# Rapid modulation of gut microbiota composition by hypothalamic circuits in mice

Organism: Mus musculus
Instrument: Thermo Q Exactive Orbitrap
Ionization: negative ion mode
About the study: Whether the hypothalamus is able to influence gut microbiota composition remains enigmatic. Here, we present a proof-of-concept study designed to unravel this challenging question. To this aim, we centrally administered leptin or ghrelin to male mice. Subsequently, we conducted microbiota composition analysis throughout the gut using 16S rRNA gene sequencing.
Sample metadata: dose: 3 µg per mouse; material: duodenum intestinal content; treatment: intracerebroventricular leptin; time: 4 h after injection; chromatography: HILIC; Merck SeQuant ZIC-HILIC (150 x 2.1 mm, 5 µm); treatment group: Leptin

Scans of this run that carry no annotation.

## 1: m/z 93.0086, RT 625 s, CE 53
53.0181, 66%
65.0147, 100%
77.5723, 84%

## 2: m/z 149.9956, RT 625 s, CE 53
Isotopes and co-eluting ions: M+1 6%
75.8929, 27%
83.9295, 28%
91.9892, 100%
149.9960, 45%

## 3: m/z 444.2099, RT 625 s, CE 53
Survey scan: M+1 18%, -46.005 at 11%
84.1062, 27%
88.0410, 59%
91.9913, 29%
128.0368, 82%
137.8204, 32%
155.0837, 31%
380.4117, 31%
444.2095, 100%

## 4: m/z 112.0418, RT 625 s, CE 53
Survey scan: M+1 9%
67.5661, 43%
70.4563, 42%
77.2571, 35%
78.0218, 43%
86.6890, 51%
90.1409, 39%
91.9911, 100%

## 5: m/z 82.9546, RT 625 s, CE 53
66.9593, 14%
80.9291, 1%
82.9546, 100%

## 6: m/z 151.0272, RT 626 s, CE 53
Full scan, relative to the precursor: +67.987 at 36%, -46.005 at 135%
53.8477, 34%
61.2069, 35%
91.9897, 40%
108.0218, 90%
151.0271, 100%

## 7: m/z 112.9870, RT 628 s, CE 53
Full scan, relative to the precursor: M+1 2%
68.9958, 100%
91.9893, 4%
91.9944, 3%

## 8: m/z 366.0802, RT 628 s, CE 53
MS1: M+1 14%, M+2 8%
58.0300, 18%
74.0253, 32%
91.9880, 15%
91.9927, 34%
97.1053, 14%
99.0578, 33%
127.0213, 14%
128.0374, 27%
143.0482, 41%
201.2085, 15%
366.0802, 100%

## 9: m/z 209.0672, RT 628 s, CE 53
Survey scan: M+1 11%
66.0430, 58%
67.8378, 62%
69.4829, 61%
76.1555, 66%
79.6544, 65%
91.9900, 100%
111.5383, 74%

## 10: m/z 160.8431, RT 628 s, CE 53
51.8998, 19%
91.9920, 60%
98.0209, 25%
99.9151, 21%
160.8439, 100%

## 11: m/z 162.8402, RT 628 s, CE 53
85.0728, 20%
91.0422, 17%
91.9918, 33%
162.8405, 100%

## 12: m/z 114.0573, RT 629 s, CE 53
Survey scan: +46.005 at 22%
68.9963, 40%
82.0749, 44%
90.0613, 38%
91.9906, 50%
114.0576, 100%

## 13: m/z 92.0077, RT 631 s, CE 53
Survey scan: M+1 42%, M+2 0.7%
54.0271, 100%
56.6431, 83%
70.5189, 88%
80.2997, 94%

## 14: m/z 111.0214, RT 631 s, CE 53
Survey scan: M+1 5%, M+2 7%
70.6743, 10%
91.9913, 15%
103.7875, 13%
108.3854, 12%
111.0216, 100%

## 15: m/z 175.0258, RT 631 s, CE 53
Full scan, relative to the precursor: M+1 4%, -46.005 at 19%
59.0138, 31%
87.0094, 100%
91.9900, 21%
115.0050, 35%
175.0260, 17%

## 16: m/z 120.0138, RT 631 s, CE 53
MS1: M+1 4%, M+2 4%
76.7634, 91%
93.1719, 100%

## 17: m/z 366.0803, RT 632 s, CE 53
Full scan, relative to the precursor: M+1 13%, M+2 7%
55.9269, 33%
64.0867, 42%
82.9564, 36%
91.9914, 100%
169.0939, 40%
232.9235, 45%
263.7141, 41%
290.7585, 41%

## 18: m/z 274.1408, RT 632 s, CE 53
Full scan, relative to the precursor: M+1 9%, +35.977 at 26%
53.3678, 33%
53.7041, 33%
56.9530, 41%
57.6711, 36%
62.4954, 51%
70.8729, 44%
91.9906, 100%

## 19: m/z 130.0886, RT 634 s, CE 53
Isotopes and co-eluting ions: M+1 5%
50.7038, 5%
54.4368, 5%
88.0413, 9%
88.5545, 5%
91.9928, 9%
130.0889, 100%

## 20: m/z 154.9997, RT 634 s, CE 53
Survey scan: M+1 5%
55.0188, 100%
56.9247, 15%
124.8481, 24%
155.0002, 36%

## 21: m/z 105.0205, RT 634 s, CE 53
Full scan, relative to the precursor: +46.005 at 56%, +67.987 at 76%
50.0107, 16%
59.0139, 53%
65.0130, 20%
67.0036, 20%
72.9934, 32%
75.0089, 41%
101.8659, 21%
105.0206, 100%

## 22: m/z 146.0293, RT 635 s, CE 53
63.0243, 72%
67.0308, 75%
74.0253, 97%
91.9899, 100%

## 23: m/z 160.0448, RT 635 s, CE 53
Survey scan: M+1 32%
52.3685, 29%
54.2127, 26%
57.8223, 29%
81.7471, 31%
91.9923, 100%
114.2189, 38%
119.6344, 29%

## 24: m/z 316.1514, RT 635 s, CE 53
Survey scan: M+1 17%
62.0237, 74%
148.0963, 77%
169.8751, 92%
185.1925, 100%
262.8279, 94%
269.0591, 88%

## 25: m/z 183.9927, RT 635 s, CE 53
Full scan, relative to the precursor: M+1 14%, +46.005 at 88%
63.0852, 20%
64.9688, 22%
68.9959, 100%
69.9994, 55%
74.9752, 24%
91.9926, 36%

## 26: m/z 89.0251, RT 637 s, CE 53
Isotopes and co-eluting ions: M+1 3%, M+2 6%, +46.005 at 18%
56.9158, 2%
79.9968, 2%
89.0252, 100%

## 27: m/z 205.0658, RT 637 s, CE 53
50.7316, 58%
81.5189, 77%
91.9903, 100%
103.5780, 84%
137.3331, 71%
138.9845, 94%
188.8723, 81%

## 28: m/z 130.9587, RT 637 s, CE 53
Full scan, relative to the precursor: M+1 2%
56.3976, 79%
63.7633, 78%
81.1342, 99%
100.5504, 94%
104.4546, 100%

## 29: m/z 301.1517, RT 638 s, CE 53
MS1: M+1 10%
54.9275, 42%
74.0252, 100%
89.1090, 51%
91.9906, 99%
112.0303, 57%
153.0970, 56%
301.1544, 93%

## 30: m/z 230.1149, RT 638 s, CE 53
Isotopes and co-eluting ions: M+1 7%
62.9849, 12%
68.9959, 100%
69.9993, 41%
91.9897, 51%
116.0733, 16%
146.0291, 13%
230.1132, 26%

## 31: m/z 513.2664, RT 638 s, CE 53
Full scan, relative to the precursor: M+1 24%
66.0348, 54%
76.9733, 45%
91.9918, 100%
114.0572, 86%
183.0891, 69%
218.2105, 53%
513.2681, 66%

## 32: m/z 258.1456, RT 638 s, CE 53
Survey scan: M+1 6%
73.4586, 79%
90.0718, 75%
91.9891, 85%
94.2464, 96%
104.4190, 77%
129.1042, 78%
135.2232, 79%
246.3725, 100%

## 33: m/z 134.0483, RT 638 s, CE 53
60.7098, 21%
67.1337, 20%
70.5936, 20%
82.2336, 21%
84.5878, 24%
108.1789, 22%
134.0491, 100%

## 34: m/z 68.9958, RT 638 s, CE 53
53.4106, 100%
62.1471, 96%

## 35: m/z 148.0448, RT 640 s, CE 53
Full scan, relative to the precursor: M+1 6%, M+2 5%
50.5473, 77%
60.1953, 80%
62.6954, 78%
66.7351, 79%
69.8624, 91%
82.0880, 100%
91.9940, 86%
94.2657, 90%
111.9107, 86%
141.6507, 90%

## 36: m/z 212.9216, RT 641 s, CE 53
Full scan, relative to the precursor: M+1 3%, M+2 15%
54.9745, 33%
63.0572, 28%
91.9914, 94%
128.9610, 100%
174.8855, 35%
178.8860, 31%
181.1547, 32%

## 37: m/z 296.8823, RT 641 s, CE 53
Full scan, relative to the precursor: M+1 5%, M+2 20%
70.0898, 50%
73.0010, 52%
91.9921, 62%
92.9285, 52%
123.9897, 57%
128.9609, 100%
133.1043, 69%
195.9110, 59%

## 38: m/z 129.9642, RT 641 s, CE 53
91.9877, 94%
91.9927, 100%
110.9743, 59%

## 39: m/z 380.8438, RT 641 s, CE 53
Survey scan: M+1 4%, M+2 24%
75.9543, 100%
109.9451, 87%
139.1494, 86%
164.8337, 86%
258.1179, 87%
323.3141, 88%

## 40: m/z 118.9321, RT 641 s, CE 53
60.0618, 49%
66.9294, 58%
90.0485, 60%
91.9919, 100%
105.0238, 76%

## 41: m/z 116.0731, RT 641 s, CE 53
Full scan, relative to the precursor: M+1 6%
70.9205, 15%
83.9931, 15%
91.9916, 42%
110.0210, 17%
112.0664, 21%
116.0732, 100%

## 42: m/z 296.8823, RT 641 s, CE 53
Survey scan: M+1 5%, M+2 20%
108.5655, 88%
116.0803, 100%
127.6953, 71%
142.9794, 94%
150.2740, 85%
184.0344, 82%

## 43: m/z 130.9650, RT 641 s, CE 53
50.2050, 100%
53.2374, 78%
56.3443, 82%
59.2175, 87%
62.6397, 94%
79.2058, 89%
85.2961, 91%
121.0441, 99%

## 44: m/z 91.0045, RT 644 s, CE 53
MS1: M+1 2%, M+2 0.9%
56.5025, 81%
70.4780, 100%

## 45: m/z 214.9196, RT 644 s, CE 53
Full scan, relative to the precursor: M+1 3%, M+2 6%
91.9891, 100%
91.9953, 43%
152.8170, 28%
175.2041, 24%
195.0771, 29%

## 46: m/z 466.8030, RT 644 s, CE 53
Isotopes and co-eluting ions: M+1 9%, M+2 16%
91.9921, 90%
128.9615, 100%
148.0253, 78%
182.8127, 66%
219.9710, 79%

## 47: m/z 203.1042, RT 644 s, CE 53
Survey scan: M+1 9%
91.9898, 100%
116.0734, 90%
196.0470, 45%
203.1054, 49%

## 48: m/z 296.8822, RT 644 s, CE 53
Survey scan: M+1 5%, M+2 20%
63.2303, 68%
80.1940, 64%
89.6805, 64%
91.9936, 100%
106.1520, 66%
131.1694, 71%
167.2914, 70%
176.4593, 71%

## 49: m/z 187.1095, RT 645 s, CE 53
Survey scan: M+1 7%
58.1678, 60%
62.6626, 75%
81.0694, 87%
89.4493, 88%
91.9889, 74%
92.1793, 71%
187.1107, 100%

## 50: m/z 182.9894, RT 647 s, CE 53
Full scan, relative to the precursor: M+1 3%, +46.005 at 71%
68.9958, 100%
112.9869, 21%

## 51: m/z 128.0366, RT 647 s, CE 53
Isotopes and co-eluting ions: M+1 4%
56.6091, 6%
61.3793, 6%
68.9904, 6%
79.3684, 6%
79.6625, 6%
93.1777, 7%
112.6301, 7%
128.0367, 100%

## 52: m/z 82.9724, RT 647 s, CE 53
51.1929, 88%
56.7536, 91%
57.1102, 79%
60.5652, 100%
62.3749, 96%
71.1721, 100%

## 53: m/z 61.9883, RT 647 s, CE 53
57.0519, 1%
59.8998, 1%
61.9883, 100%

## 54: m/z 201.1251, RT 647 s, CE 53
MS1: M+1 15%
50.4964, 67%
62.8825, 76%
66.2359, 67%
98.6761, 74%
107.3315, 95%
192.6279, 89%
201.1263, 100%

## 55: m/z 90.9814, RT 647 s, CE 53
50.4165, 80%
76.4150, 100%

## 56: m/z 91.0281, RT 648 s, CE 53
59.2946, 95%
61.8372, 99%
62.9366, 100%
63.9161, 98%

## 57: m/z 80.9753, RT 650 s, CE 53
54.8345, 74%
55.3438, 100%
64.7368, 87%
71.8460, 100%
78.5016, 81%

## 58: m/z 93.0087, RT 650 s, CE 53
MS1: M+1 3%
50.5964, 91%
51.9920, 87%
53.1792, 99%
66.6355, 88%
74.4883, 88%
78.4256, 100%
80.2294, 94%

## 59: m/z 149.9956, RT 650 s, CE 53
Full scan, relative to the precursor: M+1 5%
49.9996, 41%
91.9915, 100%
143.8217, 65%
149.9956, 79%

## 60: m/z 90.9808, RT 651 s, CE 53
64.4614, 100%
76.6749, 99%

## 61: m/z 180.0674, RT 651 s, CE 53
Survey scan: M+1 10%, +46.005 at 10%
53.4901, 46%
61.8564, 59%
70.6471, 51%
80.6303, 57%
86.0368, 55%
90.3060, 60%
119.0516, 84%
131.5828, 55%
180.0685, 100%

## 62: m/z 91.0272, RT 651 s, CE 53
50.0715, 98%
59.4032, 100%
89.4050, 93%

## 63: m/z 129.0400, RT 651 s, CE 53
54.1844, 60%
56.7849, 54%
67.8823, 71%
69.6045, 80%
70.6697, 67%
84.6193, 69%
86.1515, 67%
91.9910, 100%
97.6594, 71%

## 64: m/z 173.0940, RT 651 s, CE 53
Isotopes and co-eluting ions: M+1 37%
51.9165, 52%
89.0253, 100%
91.9929, 68%
100.9840, 59%

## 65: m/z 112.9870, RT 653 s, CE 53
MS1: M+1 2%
58.5608, 3%
68.9959, 100%
73.4060, 3%
90.7841, 3%
111.1941, 4%

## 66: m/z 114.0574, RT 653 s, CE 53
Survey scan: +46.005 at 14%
53.0513, 30%
53.9112, 26%
60.0766, 30%
91.9924, 37%
114.0574, 100%

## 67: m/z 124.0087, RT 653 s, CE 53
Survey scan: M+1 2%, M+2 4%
79.9578, 100%
124.0089, 38%

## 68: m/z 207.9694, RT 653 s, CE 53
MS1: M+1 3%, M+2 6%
79.9578, 100%
124.0089, 34%

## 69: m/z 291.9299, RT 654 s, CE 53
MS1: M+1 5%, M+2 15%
79.9578, 100%
91.9909, 6%
124.0089, 36%
204.8015, 2%

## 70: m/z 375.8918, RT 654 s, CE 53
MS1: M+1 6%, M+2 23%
79.9578, 100%
124.0088, 42%
207.9699, 2%

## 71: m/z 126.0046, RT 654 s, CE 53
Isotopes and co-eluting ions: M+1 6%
81.9537, 100%
81.9614, 14%
91.9905, 3%
126.0047, 33%

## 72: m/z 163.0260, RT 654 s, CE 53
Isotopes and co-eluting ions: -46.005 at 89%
50.4991, 55%
51.1052, 53%
55.4017, 53%
64.3204, 54%
65.7362, 68%
91.9886, 100%
91.9943, 97%
93.7754, 65%

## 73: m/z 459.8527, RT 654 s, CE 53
79.9578, 100%
91.9893, 3%
124.0088, 49%
207.9702, 3%

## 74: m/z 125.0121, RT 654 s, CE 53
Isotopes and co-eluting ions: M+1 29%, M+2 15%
53.9701, 3%
79.9578, 100%
80.9574, 24%
88.8847, 3%
91.9892, 3%
118.9024, 3%
125.0130, 27%

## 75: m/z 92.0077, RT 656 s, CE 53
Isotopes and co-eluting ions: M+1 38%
52.2009, 73%
58.4319, 76%
61.4055, 76%
67.8765, 81%
68.5494, 79%
82.8724, 100%
85.5638, 86%

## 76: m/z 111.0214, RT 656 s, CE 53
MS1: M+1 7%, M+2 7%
82.0197, 14%
91.9908, 34%
106.8468, 15%
111.0216, 100%

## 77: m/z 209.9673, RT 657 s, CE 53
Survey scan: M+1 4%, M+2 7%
79.9578, 100%
81.9537, 57%
124.0089, 34%
126.0047, 16%
126.0134, 3%

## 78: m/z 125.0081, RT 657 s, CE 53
79.9578, 100%
80.9573, 31%
80.9620, 5%

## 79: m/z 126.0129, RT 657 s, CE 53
81.9537, 100%
81.9613, 14%
126.0131, 4%

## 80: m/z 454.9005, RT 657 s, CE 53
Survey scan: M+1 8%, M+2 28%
54.9709, 3%
79.9578, 100%
91.9927, 10%
110.0847, 4%
124.0088, 45%
185.1344, 4%

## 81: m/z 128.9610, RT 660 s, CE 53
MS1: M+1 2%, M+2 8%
58.2170, 78%
58.5337, 77%
60.2697, 69%
65.2363, 67%
65.8680, 75%
68.6957, 83%
116.2016, 100%
120.3704, 80%

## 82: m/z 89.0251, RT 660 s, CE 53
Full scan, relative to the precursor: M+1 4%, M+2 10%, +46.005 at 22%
50.6920, 2%
53.7768, 2%
54.9094, 2%
67.8734, 2%
71.4785, 2%
71.4970, 2%
76.3011, 2%
83.1893, 3%
89.0251, 100%

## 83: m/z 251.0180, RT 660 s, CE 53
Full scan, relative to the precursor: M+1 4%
53.9013, 3%
79.9578, 100%
81.9536, 77%
124.0089, 24%
126.0046, 19%
126.0131, 5%
128.1204, 3%
156.8812, 4%
202.7954, 3%
210.9168, 3%
211.2567, 3%

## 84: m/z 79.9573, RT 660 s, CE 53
50.4783, 16%
62.7529, 18%
69.5736, 17%
73.9895, 19%
79.9577, 100%

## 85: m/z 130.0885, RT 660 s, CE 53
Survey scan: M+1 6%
50.3732, 8%
69.6915, 12%
91.9936, 43%
107.3367, 12%
130.0886, 100%

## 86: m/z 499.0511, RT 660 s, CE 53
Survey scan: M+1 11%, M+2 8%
79.9577, 100%
91.9917, 5%
124.0088, 60%
192.0819, 4%
249.0232, 6%

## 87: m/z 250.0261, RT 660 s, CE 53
70.0305, 5%
79.9578, 100%
80.9575, 17%
91.9934, 10%
124.0091, 23%
125.0130, 9%
232.0118, 6%

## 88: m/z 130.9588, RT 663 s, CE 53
50.5638, 64%
56.1637, 61%
60.0277, 69%
74.3528, 71%
77.7157, 67%
91.9902, 100%
93.5580, 75%

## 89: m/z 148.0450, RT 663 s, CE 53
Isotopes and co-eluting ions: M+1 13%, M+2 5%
56.8638, 73%
69.3094, 73%
69.4226, 92%
75.1307, 91%
91.9925, 100%
100.4773, 96%
112.6380, 97%
118.4219, 91%
124.7694, 97%

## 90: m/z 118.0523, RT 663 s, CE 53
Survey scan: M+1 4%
67.3051, 7%
72.0092, 45%
74.0249, 100%
80.2020, 9%
91.6859, 8%
118.0525, 34%

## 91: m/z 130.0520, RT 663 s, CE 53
90.0708, 17%
93.1126, 15%
128.0367, 30%
130.0526, 100%
